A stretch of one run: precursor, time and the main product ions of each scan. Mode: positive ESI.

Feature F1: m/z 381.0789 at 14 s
strong (>30%): 381.078
weak (<5%): 225.304 365.109

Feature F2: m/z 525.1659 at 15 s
strong (>30%): 174.044 183.047 245.049 255.071 263.064 264.073 305.071 345.101 354.107 365.097

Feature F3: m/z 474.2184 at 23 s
strong (>30%): 86.095 132.101
medium (5-30%): 132.076 133.061 133.108 145.047
weak (<5%): 97.028 134.044 146.055 163.057

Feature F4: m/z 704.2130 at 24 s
strong (>30%): 365.106
medium (5-30%): 163.059 362.097 366.109
weak (<5%): 145.049 272.065 281.071 325.114 353.092 363.099

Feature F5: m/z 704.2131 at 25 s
strong (>30%): 365.106
medium (5-30%): 163.060 353.092 362.097 366.108
weak (<5%): 145.049 272.066 325.113 363.101

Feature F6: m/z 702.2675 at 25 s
strong (>30%): 163.059 362.097
medium (5-30%): 145.049 272.066 325.112 343.125 353.090 363.099 365.105
weak (<5%): 281.070

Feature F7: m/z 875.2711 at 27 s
strong (>30%): 362.096
medium (5-30%): 363.099 533.154 533.657
weak (<5%): 353.094 364.094

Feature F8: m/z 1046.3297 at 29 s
strong (>30%): 362.097 533.153
medium (5-30%): 325.113 363.099 365.105 533.657 534.160
weak (<5%): 163.058 343.125 364.091

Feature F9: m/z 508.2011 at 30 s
strong (>30%): 120.080 166.085
medium (5-30%): 103.054 121.083 131.049 149.058 365.106
weak (<5%): 120.110 145.051 167.085

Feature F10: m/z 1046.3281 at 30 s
strong (>30%): 362.096 533.155
medium (5-30%): 325.113 343.122 363.097 365.108 533.654 534.163
weak (<5%): 163.058 534.656

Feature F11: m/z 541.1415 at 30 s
strong (>30%): 277.001 295.012 337.019 379.032 397.039
medium (5-30%): 97.027 145.050 163.059 216.978 301.003

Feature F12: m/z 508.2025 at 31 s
strong (>30%): 120.080 166.085
medium (5-30%): 121.081 149.059 167.087 365.104
weak (<5%): 127.037 163.058 182.032 366.119

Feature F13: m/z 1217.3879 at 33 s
strong (>30%): 362.095 533.154 533.653
medium (5-30%): 325.114 360.148 363.099 365.104 534.158 704.711 876.295

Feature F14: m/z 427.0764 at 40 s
strong (>30%): 261.028 279.040
medium (5-30%): 170.991 179.025 201.007 203.025 231.015 255.045 262.037 280.041

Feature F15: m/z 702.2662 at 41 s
strong (>30%): 163.059 362.098
medium (5-30%): 145.049 272.062 281.070 325.114 353.091 363.102 365.105
weak (<5%): 263.063

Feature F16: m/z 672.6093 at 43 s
strong (>30%): 191.036 353.094 362.095
medium (5-30%): 200.049 263.067 272.067 279.040 281.066 321.049 344.090

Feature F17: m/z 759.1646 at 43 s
strong (>30%): 261.027 279.037 321.050 417.041 435.054 483.102
medium (5-30%): 322.055 365.105 484.100 603.150

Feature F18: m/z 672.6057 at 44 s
strong (>30%): 191.039 272.065 353.092 362.097
medium (5-30%): 182.035 263.059 264.062 281.071 333.045 344.086

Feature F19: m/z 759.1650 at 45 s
strong (>30%): 279.039 321.049 417.046 435.053 483.100
medium (5-30%): 261.029 393.069 436.065 437.056 603.145

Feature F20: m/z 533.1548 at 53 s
strong (>30%): 261.025 263.063 272.067 279.039 281.067 353.090 362.097
medium (5-30%): 182.029 191.040 321.048

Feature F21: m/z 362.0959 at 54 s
strong (>30%): 97.028 109.026 127.038 145.050 191.038 237.026 261.026 272.061 279.035 347.095

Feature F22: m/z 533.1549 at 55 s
strong (>30%): 263.061 353.093 362.094
medium (5-30%): 170.030 200.044 261.027 272.066 279.038 281.070 344.093

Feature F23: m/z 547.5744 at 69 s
strong (>30%): 185.018 201.012 203.024 261.027 279.036 362.095
medium (5-30%): 158.994 189.004 261.068 361.981

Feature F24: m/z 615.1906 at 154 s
strong (>30%): 337.105
medium (5-30%): 301.070 338.107 339.110
weak (<5%): 204.046 302.079 322.944 411.037 539.171 597.143

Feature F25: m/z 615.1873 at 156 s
strong (>30%): 337.104
medium (5-30%): 301.073 338.105
weak (<5%): 251.037 279.088 290.957 327.038 339.021 351.046 506.980

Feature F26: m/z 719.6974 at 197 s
strong (>30%): 115.085 136.076 175.118 183.149 211.145 272.136 575.924 588.344 692.384 693.053

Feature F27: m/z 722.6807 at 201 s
strong (>30%): 116.071 183.148 370.170 371.228 581.360 668.401
medium (5-30%): 157.097 185.091 298.178 650.392

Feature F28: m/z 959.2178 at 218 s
strong (>30%): 286.177
medium (5-30%): 183.148 189.123 211.144 287.181 385.246 858.406
weak (<5%): 288.180 858.920 887.930

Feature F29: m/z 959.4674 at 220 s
strong (>30%): 183.145 211.143 286.177
medium (5-30%): 189.119 217.082 287.178 289.188 825.867 858.402 858.898

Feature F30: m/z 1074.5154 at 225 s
strong (>30%): 286.176
medium (5-30%): 183.148 189.120 211.145 287.180 385.242 940.097 979.132 1074.503
weak (<5%): 244.088

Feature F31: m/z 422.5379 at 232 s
strong (>30%): 149.014 167.021 281.990 288.991 290.938 293.277 367.038 385.052
medium (5-30%): 134.998 296.704

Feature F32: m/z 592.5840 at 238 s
strong (>30%): 217.131 226.117 244.166 444.234
medium (5-30%): 129.103 197.103 245.130 341.148 484.789 582.359

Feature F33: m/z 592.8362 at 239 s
strong (>30%): 120.082 217.134 226.119 244.165 339.206 444.238
medium (5-30%): 181.097 185.092 214.128 582.361

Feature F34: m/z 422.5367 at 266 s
strong (>30%): 130.998 134.993 149.010 167.024 243.029 255.955 277.037 300.978 310.946 365.104

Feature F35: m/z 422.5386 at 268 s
strong (>30%): 116.958 131.000 149.011 167.021 201.940 219.025 247.035 312.927 317.868 354.963

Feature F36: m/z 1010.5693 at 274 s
strong (>30%): 169.132 197.126 230.113 280.163 325.186 396.225 426.234 572.332 622.389 862.472

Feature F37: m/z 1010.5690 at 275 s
strong (>30%): 169.132 197.129 205.118 280.165 325.187 396.222 448.232 509.310 572.330 622.396

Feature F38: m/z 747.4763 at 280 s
strong (>30%): 129.102 136.074 183.148 198.123 211.142 217.133 226.118 227.102
medium (5-30%): 120.080 245.129

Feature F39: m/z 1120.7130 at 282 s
strong (>30%): 183.148 211.143 226.119 340.167 410.242 473.241
medium (5-30%): 169.097 245.130 268.165 318.148

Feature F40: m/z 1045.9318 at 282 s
strong (>30%): 169.094 183.148 198.122 211.144 226.119 268.166 340.166 410.236 453.242 473.238

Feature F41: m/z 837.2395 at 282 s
strong (>30%): 183.149 211.143 226.119 245.127 340.158
medium (5-30%): 136.075 227.100 410.238 578.298 692.033

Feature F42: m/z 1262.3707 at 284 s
strong (>30%): 211.141 226.118 367.236 410.237 465.213 480.319 566.333 1071.555 1072.062 1072.562

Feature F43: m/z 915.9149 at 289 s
strong (>30%): 136.075 183.149 211.147 226.118
medium (5-30%): 227.107 268.162 340.165 408.257 436.253 453.248

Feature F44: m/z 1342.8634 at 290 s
strong (>30%): 169.098 226.117 268.166 410.240 437.217 566.330 578.298 584.306 584.806 1167.606

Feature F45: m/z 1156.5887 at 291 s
strong (>30%): 198.122 211.143 226.116 244.162 410.238 473.236 578.301 584.307
medium (5-30%): 436.252 579.309

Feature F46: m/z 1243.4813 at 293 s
strong (>30%): 183.148 211.143 226.118 268.164 318.144 340.162 410.238 566.330 584.305 1167.605

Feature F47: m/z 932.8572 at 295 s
strong (>30%): 183.148 226.119 233.128 245.125 318.145 340.162 410.235 473.239 584.310 776.467

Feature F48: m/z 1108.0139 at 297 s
strong (>30%): 226.118 345.177 436.255
medium (5-30%): 183.147 204.086 227.122 230.113 260.111 555.303 598.297

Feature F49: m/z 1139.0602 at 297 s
strong (>30%): 183.149 226.117 323.169 341.182 436.256
medium (5-30%): 198.122 211.147 511.286 1059.619 1060.624

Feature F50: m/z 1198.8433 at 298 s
strong (>30%): 183.148 211.145 226.118 436.255 687.380 687.884
medium (5-30%): 323.170 511.284 598.297 688.383

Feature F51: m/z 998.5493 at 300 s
strong (>30%): 183.148 211.143 226.118 323.172
medium (5-30%): 198.123 354.178 436.255 507.224 624.370 640.378

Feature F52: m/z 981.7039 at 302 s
strong (>30%): 183.148 211.144 226.118 436.255
medium (5-30%): 198.123 200.138 226.156 323.171 327.169 354.176

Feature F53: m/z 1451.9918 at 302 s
strong (>30%): 198.124 226.117 367.234 436.261 453.251
medium (5-30%): 183.147 410.241 511.289 1407.476 1408.024

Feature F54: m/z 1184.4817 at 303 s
strong (>30%): 183.148 198.124 211.144 226.118 341.178 436.256
medium (5-30%): 110.071 227.122 323.168 598.300

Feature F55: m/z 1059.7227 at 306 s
strong (>30%): 183.148 211.144 226.119
medium (5-30%): 169.097 227.121 245.127 323.171 436.253 453.247 624.371

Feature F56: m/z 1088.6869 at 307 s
strong (>30%): 183.149 211.145 226.119 268.164 323.170 436.253
medium (5-30%): 136.076 339.205 354.176 511.286

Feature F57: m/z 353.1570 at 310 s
strong (>30%): 353.156
medium (5-30%): 113.059 115.035 133.019 205.043 232.938 232.991 283.043 351.214
weak (<5%): 280.984

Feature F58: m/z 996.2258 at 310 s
strong (>30%): 183.149 211.143 226.118 323.170 354.177 624.370
medium (5-30%): 268.128 286.139 381.211 436.253

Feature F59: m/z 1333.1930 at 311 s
strong (>30%): 183.148 226.118 268.127 286.140 339.202 371.229 381.212 399.224 436.259
medium (5-30%): 1143.658

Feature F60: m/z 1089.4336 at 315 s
strong (>30%): 183.148 211.144 226.119 268.128 286.138 323.171 354.177 381.212 399.225 436.253

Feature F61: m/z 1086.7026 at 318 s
strong (>30%): 183.150 226.119 399.226 436.253 624.373
medium (5-30%): 198.122 211.145 268.127 354.177 598.301

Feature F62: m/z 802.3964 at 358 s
strong (>30%): 337.272 338.278 538.291 556.303 557.308
medium (5-30%): 184.070 220.038 339.278 558.318 586.330

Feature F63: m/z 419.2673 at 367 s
strong (>30%): 247.121 265.132
medium (5-30%): 211.101 229.110 248.125 266.135 283.141
weak (<5%): 212.103 284.146 419.270

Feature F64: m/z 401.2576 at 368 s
strong (>30%): 247.122 265.131
medium (5-30%): 211.101 229.111 249.152 266.137 283.141
weak (<5%): 248.123 267.131 284.142

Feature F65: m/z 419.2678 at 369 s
strong (>30%): 247.122 265.132
medium (5-30%): 211.099 229.111 248.124 266.136 283.143
weak (<5%): 230.115 401.258 419.268

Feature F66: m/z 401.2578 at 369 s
strong (>30%): 247.122 265.131
medium (5-30%): 211.101 229.110 249.155 266.134 283.143
weak (<5%): 136.957 247.080 309.173

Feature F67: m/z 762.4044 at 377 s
strong (>30%): 516.309 517.313
medium (5-30%): 122.062 140.068 152.070 184.073 188.090 276.060 438.301 546.313

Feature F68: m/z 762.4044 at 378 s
strong (>30%): 184.071 516.308 517.316
medium (5-30%): 122.058 152.067 220.037 266.282 276.066 498.302 546.321

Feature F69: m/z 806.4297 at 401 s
strong (>30%): 341.304 560.335
medium (5-30%): 140.070 220.037 342.306 542.321 543.329 561.334 590.344 608.353

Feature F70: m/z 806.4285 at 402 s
strong (>30%): 341.306 560.334
medium (5-30%): 152.070 188.092 220.036 294.072 342.307 542.324 561.337 590.347

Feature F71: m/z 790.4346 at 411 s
strong (>30%): 184.074 544.338 603.531
medium (5-30%): 122.060 152.066 185.076 545.333 546.340 604.527 605.536

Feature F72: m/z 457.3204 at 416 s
strong (>30%): 275.153 293.163
medium (5-30%): 239.131 257.142 276.156 277.186 311.173
weak (<5%): 278.191 294.164

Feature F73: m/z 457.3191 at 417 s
strong (>30%): 275.153 293.163
medium (5-30%): 239.132 257.142 276.157 277.187 294.166 311.175
weak (<5%): 258.145

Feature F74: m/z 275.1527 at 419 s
strong (>30%): 275.153
medium (5-30%): 239.132 257.144
weak (<5%): 145.068 240.132 240.175 256.264 258.142 259.154 259.179

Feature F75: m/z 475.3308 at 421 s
strong (>30%): 275.152 293.162
medium (5-30%): 239.130 257.143 276.156 294.166 311.174
weak (<5%): 277.148 293.120 457.316

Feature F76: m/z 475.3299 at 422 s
strong (>30%): 275.152 293.164
medium (5-30%): 239.128 257.142 276.155 311.173
weak (<5%): 258.147 294.179 459.268 473.343

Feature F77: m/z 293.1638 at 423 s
strong (>30%): 275.152 293.163
medium (5-30%): 239.130 257.142 276.157
weak (<5%): 130.997 192.185 250.082 258.151 259.149

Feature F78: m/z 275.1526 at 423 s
strong (>30%): 257.142 275.152
medium (5-30%): 239.129
weak (<5%): 149.011 173.012 173.049 219.153 221.109 226.160 259.171

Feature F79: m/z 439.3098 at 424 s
strong (>30%): 275.152 293.166
medium (5-30%): 201.181 239.131 257.139 258.146 276.155 294.164 311.177
weak (<5%): 189.003

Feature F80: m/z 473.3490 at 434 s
strong (>30%): 167.022 223.048 285.175 303.186 322.226 359.209 377.221
medium (5-30%): 149.010 217.128 321.196

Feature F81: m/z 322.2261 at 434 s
strong (>30%): 223.048 303.182
medium (5-30%): 130.999 149.012 167.022 211.206 267.163 285.177 285.246 286.177

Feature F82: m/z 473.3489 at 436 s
strong (>30%): 167.023 217.129 223.048 285.172 303.182 359.209
medium (5-30%): 321.189 322.229 360.213 377.223

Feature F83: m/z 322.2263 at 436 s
strong (>30%): 149.011 223.050 285.173 303.183
medium (5-30%): 131.001 137.010 149.056 167.020 267.163 301.165

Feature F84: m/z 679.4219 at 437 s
strong (>30%): 303.184
medium (5-30%): 267.161 285.169 304.185 321.194 341.206 359.206 360.210 375.253 569.404

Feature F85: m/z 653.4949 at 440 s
strong (>30%): 325.234 351.250
medium (5-30%): 194.112 326.238 338.104 352.253
weak (<5%): 180.100 303.183 335.741 428.134

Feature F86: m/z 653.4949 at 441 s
strong (>30%): 325.234 351.248
medium (5-30%): 150.087 194.110 303.184 326.239 337.108 352.248 371.196 622.073

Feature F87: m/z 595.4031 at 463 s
strong (>30%): 317.180 335.189
medium (5-30%): 318.186 336.193 353.201
weak (<5%): 302.195 319.153 337.190 339.172 344.172

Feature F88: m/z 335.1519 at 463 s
strong (>30%): 317.180
medium (5-30%): 158.993 167.002 170.997 174.989 184.987 189.004 191.001 201.004 225.042

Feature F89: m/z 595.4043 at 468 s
strong (>30%): 317.180 335.194
medium (5-30%): 175.055 260.098 278.906 283.134 299.130 318.178 336.189 337.185

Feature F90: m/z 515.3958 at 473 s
strong (>30%): 112.027 223.049 231.144 313.205 331.217 350.260 387.241
medium (5-30%): 167.025 332.215 350.764

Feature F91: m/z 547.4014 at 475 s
strong (>30%): 311.189 329.199
medium (5-30%): 293.175 312.194 330.203
weak (<5%): 293.207 294.193 311.267 331.194 528.471

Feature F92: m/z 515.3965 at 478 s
strong (>30%): 223.049 231.144 313.205 331.216 350.256 387.246 405.252
medium (5-30%): 167.020 295.190 350.760

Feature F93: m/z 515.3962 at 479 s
strong (>30%): 223.049 231.141 313.207 331.215 350.256
medium (5-30%): 112.028 149.012 350.756 387.241 405.254

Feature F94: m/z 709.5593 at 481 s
strong (>30%): 353.266 379.282
medium (5-30%): 354.271 380.286
weak (<5%): 184.073 381.286

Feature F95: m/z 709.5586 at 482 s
strong (>30%): 353.267 379.283
medium (5-30%): 354.272 380.288
weak (<5%): 184.074 343.195 355.277 377.266 381.291

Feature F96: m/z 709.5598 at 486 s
strong (>30%): 353.267 379.282
medium (5-30%): 354.270 380.285
weak (<5%): 381.288

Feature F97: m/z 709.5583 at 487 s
strong (>30%): 353.267 379.282
medium (5-30%): 354.270 380.286
weak (<5%): 184.072 381.288

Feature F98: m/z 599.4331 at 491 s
strong (>30%): 337.206
medium (5-30%): 319.194 338.208 355.217 356.221
weak (<5%): 214.071 320.201 339.211 339.237 360.233

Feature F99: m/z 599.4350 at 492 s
strong (>30%): 337.205
medium (5-30%): 319.193 320.200 338.210 355.216
weak (<5%): 325.129 325.941 339.218 357.238 433.339

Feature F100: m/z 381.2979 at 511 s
strong (>30%): 131.000 167.036 170.992 174.989 185.010 189.004 199.027 203.021
medium (5-30%): 149.010 191.003

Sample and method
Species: Homo sapiens
Mass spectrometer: maXis
Clinical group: healthy
Extract: methanol-water (4:1)
Material: breast milk
Method: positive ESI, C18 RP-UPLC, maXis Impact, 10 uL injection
